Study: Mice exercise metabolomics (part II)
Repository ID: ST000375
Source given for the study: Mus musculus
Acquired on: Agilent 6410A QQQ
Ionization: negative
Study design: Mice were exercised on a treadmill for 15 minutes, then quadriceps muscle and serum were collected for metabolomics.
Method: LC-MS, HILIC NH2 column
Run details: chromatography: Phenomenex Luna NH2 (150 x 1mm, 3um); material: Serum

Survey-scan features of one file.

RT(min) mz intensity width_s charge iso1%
6.81 329.163 1.6e3 14 - -
6.81 282.259 1.6e3 188 - -
6.81 211.137 1.5e3 50 - -
6.81 429.230 1.3e3 19 - -
6.81 445.247 1.2e3 8 - -
6.82 171.109 1.9e3 77 - -
6.82 387.205 1.6e3 17 - -
6.82 539.282 1.5e3 37 - -
6.82 276.112 1.3e3 14 - -
6.84 201.083 1.4e3 15 - -
6.84 509.268 1.3e3 17 - -
6.86 325.189 2.1e3 63 1 34
6.86 215.100 1.9e3 61 - -
6.86 192.077 1.8e3 142 - -
6.86 431.230 1.7e3 20 - -
6.86 272.889 1.4e3 12 - -
6.87 241.116 2.3e3 66 - -
6.87 287.121 1.7e3 23 - -
6.87 357.196 1.6e3 19 - -
6.87 319.160 1.2e3 14 - -
6.89 417.224 1.6e3 12 - -
6.89 491.263 1.4e3 8 - -
6.89 525.279 1.3e3 15 - -
6.92 956.976 2.0e3 401 - -
6.92 477.252 1.7e3 15 - -
6.92 435.236 1.6e3 15 - -
6.92 243.123 1.3e3 8 - -
6.92 539.288 1.2e3 15 - -
6.96 351.221 2.0e3 10 - -
6.96 266.158 1.4e3 71 - -
6.97 405.217 1.7e3 15 - -
6.97 401.208 1.4e3 6 - -
6.97 507.283 1.3e3 32 - -
6.97 493.267 1.3e3 8 - -
6.97 423.223 1.2e3 21 - -
6.99 337.205 1.4e3 8 - -
6.99 377.197 1.3e3 8 - -
7.01 271.107 2.3e3 10 - -
7.01 461.253 1.7e3 9 - -
7.02 407.204 2.1e3 68 - -
